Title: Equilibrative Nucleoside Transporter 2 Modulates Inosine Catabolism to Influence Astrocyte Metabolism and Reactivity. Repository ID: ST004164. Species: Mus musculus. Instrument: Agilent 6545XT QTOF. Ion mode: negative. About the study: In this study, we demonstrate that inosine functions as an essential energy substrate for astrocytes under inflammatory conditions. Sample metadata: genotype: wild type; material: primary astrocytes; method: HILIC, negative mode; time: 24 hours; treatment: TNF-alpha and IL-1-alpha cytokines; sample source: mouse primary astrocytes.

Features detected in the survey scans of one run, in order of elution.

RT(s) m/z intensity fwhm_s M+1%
12 78.9 2.5e2 5 -
13 136.9 2.9e2 7 -
16 80.9 3.1e2 7 -
17 283.3 3.0e2 3 -
22 117.0 3.3e2 28 -
25 78.9 2.7e2 7 -
30 283.3 2.6e2 7 -
32 80.9 3.4e2 23 -
32 69.0 2.7e2 4 -
36 234.0 3.1e2 3 -
39 78.9 2.9e2 7 -
45 78.9 3.7e2 7 -
45 117.0 3.3e2 11 -
47 283.3 2.7e2 5 -
50 325.2 3.1e2 2 -
73 451.9 3.7e2 2 -
88 255.2 3.2e2 7 -
91 261.0 3.4e2 5 -
98 255.2 3.8e2 17 -
108 280.0 3.0e2 2 -
109 217.0 3.0e2 3 -
112 128.1 3.4e2 4 -
121 88.0 2.6e2 4 -
128 134.9 3.6e2 5 -
128 134.9 3.3e2 4 -
138 255.2 2.8e2 5 -
146 65.0 3.8e2 3 -
147 59.0 3.6e2 10 -
149 201.0 3.4e2 11 -
150 296.0 2.3e2 4 -
150 127.0 3.2e2 2 -
154 84.0 3.8e2 2 -
175 154.9 3.5e2 5 -
179 67.0 3.1e2 7 -
190 157.0 2.7e2 5 -
191 197.0 3.7e2 5 -
193 190.0 3.0e2 3 -
193 67.0 3.5e2 7 -
198 337.0 3.2e2 3 -
200 952.7 3.8e2 3 -
202 690.8 3.7e2 8 -
204 1059.7 2.7e2 9 -
206 749.8 3.0e2 4 -
206 1010.8 3.1e2 12 -
208 1274.7 3.5e2 15 -
208 1207.7 3.2e2 8 -
209 991.8 2.9e2 4 -
209 1040.3 2.7e2 4 -
211 1335.7 2.8e2 10 -
211 847.8 2.6e2 3 -
212 1206.7 3.1e2 8 -
212 749.8 2.7e2 5 -
214 1255.7 3.1e2 7 99
214 991.8 2.7e2 2 -
216 1332.7 3.1e2 16 117
216 1236.2 2.8e2 7 -
218 1040.3 2.9e2 3 -
218 1238.7 3.3e2 16 -
222 130.1 3.4e2 3 -
222 228.0 3.1e2 4 -
225 768.8 3.7e2 3 -
225 1220.8 3.4e2 2 -
225 1122.8 3.6e2 2 -
225 572.9 3.0e2 4 -
225 1218.8 3.0e2 3 -
228 1173.0 2.7e2 2 -
228 1026.0 3.5e2 2 -
231 778.9 3.4e2 2 -
232 516.9 3.4e2 3 -
232 556.9 3.1e2 4 -
234 201.0 3.3e2 9 -
235 458.9 3.4e2 6 -
237 115.0 3.6e2 4 -
242 115.0 3.5e2 7 -
246 173.0 2.7e2 8 -
247 154.9 3.5e2 6 -
248 161.0 3.1e2 5 -
252 151.0 3.6e2 2 -
255 236.9 3.0e2 5 -
255 195.1 2.9e2 3 -
256 220.9 2.7e2 17 -
257 154.9 3.4e2 7 -
257 173.0 2.9e2 7 -
261 261.1 2.5e2 3 -
262 146.0 2.2e2 3 -
263 113.0 2.7e2 3 -
263 159.0 3.3e2 3 -
270 457.0 3.3e2 3 -
273 255.2 2.5e2 4 -
278 114.0 3.2e2 3 -
281 181.1 3.5e2 3 -
282 154.1 3.1e2 2 -
286 255.2 2.9e2 7 -
295 217.0 3.2e2 16 -
297 97.0 3.0e2 7 -
299 78.0 2.8e2 4 -
306 628.1 3.6e2 3 -
307 165.0 3.7e2 4 -
309 78.0 3.1e2 5 -
311 217.0 3.2e2 2 -
314 87.0 2.7e2 4 -
315 147.0 3.6e2 3 -
320 78.0 3.4e2 4 -
326 198.9 3.3e2 2 -
327 196.9 2.6e2 6 -
327 316.9 3.4e2 2 -
327 181.0 3.2e2 3 -
328 259.0 3.1e2 2 -
340 57.0 3.4e2 4 -
342 173.0 3.1e2 6 -
344 141.0 3.2e2 2 -
350 165.0 2.9e2 5 -
350 259.0 3.8e2 2 -
352 641.9 3.2e2 4 -
355 196.1 2.7e2 3 -
356 201.0 3.1e2 5 -
358 273.0 3.2e2 3 -
359 294.0 3.6e2 7 -
361 164.0 3.0e2 6 -
365 62.0 3.2e2 2 -
366 176.9 3.3e2 8 -
366 136.9 3.8e2 6 -
370 143.0 3.2e2 3 -
370 667.1 3.1e2 3 -
374 435.1 3.2e2 3 -
378 80.9 3.3e2 9 -
378 116.9 2.8e2 5 -
380 174.0 3.3e2 9 -
381 435.1 3.0e2 2 -
381 265.1 3.2e2 6 -
382 155.9 3.6e2 11 -
383 157.0 2.7e2 3 -
388 164.0 3.6e2 2 -
394 157.0 3.7e2 2 -
395 179.0 3.1e2 5 -
404 265.1 3.4e2 19 -
411 157.0 2.6e2 2 -
426 157.0 3.6e2 8 -
433 257.0 3.6e2 4 -
438 167.0 2.8e2 6 -
439 80.9 3.1e2 6 -
448 80.9 3.3e2 9 -
456 1239.3 2.8e2 3 -
464 221.0 2.9e2 5 -
464 66.0 2.8e2 5 -
464 120.0 2.2e2 3 -
466 417.1 2.6e2 7 -
476 258.9 3.6e2 4 -
477 167.0 3.7e2 5 -
477 221.0 2.8e2 4 -
478 234.9 2.6e2 6 -
488 221.0 3.1e2 4 -
488 234.9 2.9e2 6 -
490 198.0 3.3e2 16 -
491 120.0 2.5e2 4 -
494 417.1 3.3e2 4 -
499 80.9 3.1e2 5 -
503 234.9 2.7e2 6 -
504 483.4 3.2e2 4 -
504 416.1 2.5e2 6 -
505 483.7 2.6e2 4 -
506 66.0 2.7e2 10 -
509 80.9 2.8e2 8 -
510 199.0 2.5e2 2 -
512 120.0 3.0e2 8 -
514 477.7 2.9e2 8 -
515 416.1 2.9e2 3 -
516 426.1 2.8e2 4 -
518 66.0 2.8e2 3 -
518 80.9 3.4e2 5 -
519 260.1 3.0e2 6 -
519 344.0 2.5e2 7 -
521 62.0 3.4e2 7 -
521 137.9 2.6e2 5 -
522 483.4 3.0e2 7 -
522 252.0 3.3e2 7 -
524 416.1 3.2e2 9 -
525 436.1 3.7e2 16 -
528 80.9 3.5e2 6 -
529 483.7 2.5e2 3 -
531 198.0 3.1e2 9 -
532 66.0 3.8e2 3 -
532 684.3 3.7e2 16 -
535 83.0 3.0e2 8 -
539 477.7 3.5e2 2 -
540 66.0 3.3e2 5 -
542 137.9 3.0e2 4 -
545 483.4 2.8e2 6 -
546 66.0 3.1e2 5 -
546 416.1 3.0e2 5 -
547 120.0 2.7e2 6 -
549 198.0 3.1e2 12 -
549 199.0 2.5e2 10 -
550 463.1 3.4e2 25 -
552 483.7 3.7e2 16 -
552 417.1 3.3e2 8 -
553 416.1 2.9e2 5 -
556 120.0 3.5e2 6 -
557 477.7 3.3e2 19 -
559 83.0 2.8e2 4 -
560 66.0 3.1e2 12 -
560 120.0 2.8e2 3 -
562 233.0 2.9e2 13 -
565 137.9 2.6e2 5 -
568 120.0 3.5e2 5 -
568 469.1 3.0e2 6 -
570 489.7 2.5e2 6 -
571 80.9 2.9e2 4 -
571 478.1 2.8e2 5 -
571 372.1 2.6e2 3 -
572 233.0 3.4e2 7 -
572 199.0 2.9e2 8 -
573 208.0 2.9e2 4 -
573 544.4 2.5e2 3 -
574 489.4 3.0e2 14 -
575 237.6 2.9e2 4 -
575 120.0 3.7e2 9 -
577 62.0 3.7e2 18 -
577 66.0 3.3e2 12 -
578 372.1 2.9e2 9 -
579 116.9 3.2e2 9 -
579 237.6 3.3e2 5 -
581 301.0 2.8e2 3 -
581 120.0 3.2e2 6 -
582 233.0 2.7e2 8 -
582 489.4 3.0e2 6 -
583 478.1 3.3e2 11 -
584 463.1 3.7e2 14 -
585 198.0 2.6e2 2 -
585 301.0 3.1e2 2 -
586 208.0 2.9e2 6 -
586 80.9 3.2e2 7 -
586 544.4 2.7e2 6 -
587 66.0 3.6e2 2 -
587 466.9 3.2e2 11 -
588 281.5 3.2e2 3 -
588 116.9 3.0e2 5 -
589 237.6 2.6e2 4 -
589 396.8 3.4e2 4 -
590 199.0 2.7e2 6 -
590 301.0 2.7e2 5 -
596 466.9 3.6e2 4 -
596 66.0 3.6e2 20 -
596 372.1 3.0e2 4 -
596 544.4 2.8e2 6 -
597 281.1 3.2e2 12 -
598 137.9 2.9e2 4 -
599 208.0 3.2e2 4 -
600 463.0 3.7e2 3 -
600 116.9 3.0e2 12 -
600 466.9 2.7e2 6 -
601 301.0 3.1e2 5 -
603 85.0 3.8e2 22 -
605 608.1 3.0e2 12 -
606 467.0 3.3e2 7 -
606 199.0 3.3e2 9 -
609 208.0 3.0e2 11 -
609 468.7 2.8e2 6 -
610 372.1 2.9e2 15 -
610 281.5 3.0e2 7 -
613 544.4 3.6e2 16 -
614 237.6 2.8e2 2 -
614 467.1 3.2e2 8 -
614 489.1 2.8e2 5 -
616 617.1 3.3e2 26 -
616 489.7 3.2e2 14 -
617 467.0 2.7e2 4 -
621 347.1 2.7e2 4 -
623 62.0 3.7e2 40 -
623 360.9 3.2e2 5 -
624 208.0 3.4e2 6 -
624 337.9 2.6e2 5 -
625 489.7 3.7e2 10 -
625 237.6 2.7e2 3 -
626 198.0 2.6e2 3 -
626 116.9 3.0e2 19 -
628 489.1 2.8e2 6 -
629 85.0 3.3e2 8 -
629 234.9 3.6e2 24 -
630 83.0 3.8e2 11 -
631 300.9 3.2e2 4 -
631 544.4 3.5e2 11 -
632 467.0 3.6e2 19 -
632 468.7 3.2e2 15 -
632 544.8 3.1e2 13 -
633 463.0 3.6e2 4 -
633 97.0 3.6e2 7 -
636 489.1 3.0e2 7 -
636 608.1 2.7e2 4 -
637 237.6 3.7e2 4 -
637 456.0 3.3e2 7 -
637 550.4 2.6e2 7 -
638 198.0 2.7e2 4 -
639 281.5 3.0e2 4 -
639 83.0 3.6e2 5 -
639 623.1 3.2e2 2 -
640 301.0 3.5e2 10 -
640 62.0 3.4e2 7 -
640 456.0 3.1e2 9 -
642 199.0 3.5e2 5 -
642 281.1 3.3e2 9 -
643 451.6 3.0e2 5 -
644 467.4 3.3e2 4 -
644 489.1 3.1e2 3 -
644 489.7 3.7e2 21 -
645 617.1 2.7e2 6 -
646 463.4 2.5e2 4 -
647 281.5 2.9e2 8 -
649 66.0 3.3e2 10 -
649 550.4 2.7e2 8 -
650 456.0 3.0e2 4 -
650 208.0 3.6e2 13 -
652 85.0 3.4e2 10 -
653 111.0 3.5e2 12 -
653 372.1 3.7e2 13 -
653 116.9 3.7e2 9 -
654 97.0 3.8e2 11 -
655 463.0 3.5e2 2 -
656 483.1 3.0e2 7 -
656 301.0 3.4e2 7 -
658 462.6 2.9e2 12 -
659 272.1 3.4e2 2 -
659 463.4 3.0e2 10 -
659 477.4 2.4e2 5 -
660 372.1 3.3e2 16 -
663 456.1 3.7e2 10 -
663 97.0 3.6e2 3 -
663 373.1 3.0e2 6 -
663 66.0 3.5e2 6 -
663 281.1 2.7e2 17 -
665 281.5 3.0e2 15 -
666 80.9 3.2e2 5 -
668 97.0 3.6e2 5 -
668 477.4 3.1e2 4 -
669 460.2 2.9e2 3 -
670 483.1 3.3e2 8 -
671 463.0 3.8e2 3 -
671 434.1 2.4e2 5 -
672 456.0 3.6e2 8 -
672 62.0 3.7e2 8 -
673 451.4 2.6e2 2 -
674 426.6 3.3e2 7 -
674 312.0 2.9e2 2 -
675 445.0 3.1e2 5 -
675 282.7 3.1e2 5 -
676 434.1 2.5e2 4 -
677 463.4 3.3e2 6 -
677 111.0 3.1e2 7 -
677 66.0 3.8e2 14 -
678 214.9 2.6e2 2 -
679 490.1 3.3e2 10 -
679 445.0 3.5e2 9 -
680 462.6 3.6e2 11 -
680 474.8 3.0e2 12 -
680 474.8 3.4e2 14 -
681 451.7 3.5e2 16 -
681 301.1 2.6e2 4 -
681 80.9 3.6e2 6 -
681 462.5 3.6e2 4 -
682 97.0 3.4e2 9 -
682 199.0 3.1e2 10 -
683 116.9 2.5e2 3 -
683 434.1 3.3e2 4 -
683 440.5 3.0e2 4 -
685 451.5 3.4e2 3 -
686 475.0 3.6e2 8 -
687 66.0 3.6e2 7 -
687 312.1 3.5e2 15 -
687 425.6 3.7e2 14 -
688 434.1 3.3e2 11 -
689 234.9 3.3e2 4 -
689 338.9 3.2e2 12 -
690 440.6 3.0e2 2 -
690 517.1 3.0e2 5 -
690 419.1 2.5e2 3 -
692 550.8 3.3e2 20 -
692 495.1 3.0e2 4 -
692 440.9 2.8e2 3 -
692 472.0 2.6e2 5 -
693 512.6 2.7e2 3 -
693 411.1 3.3e2 16 -
694 617.4 3.6e2 22 -
694 80.9 3.3e2 5 -
694 345.0 2.7e2 3 -
695 375.2 2.8e2 4 -
695 396.1 3.7e2 9 -
695 397.0 3.2e2 6 -
696 426.6 3.7e2 29 -
696 329.1 3.4e2 22 -
696 256.1 2.7e2 4 -
697 490.1 3.7e2 32 -
697 474.7 2.9e2 5 -
698 419.1 2.9e2 6 -
699 304.0 3.4e2 7 -
699 550.8 3.2e2 8 -
699 495.1 2.9e2 6 -
699 471.1 2.7e2 9 -
700 390.5 2.7e2 3 -
701 179.0 3.1e2 3 -
702 338.1 2.3e2 4 -
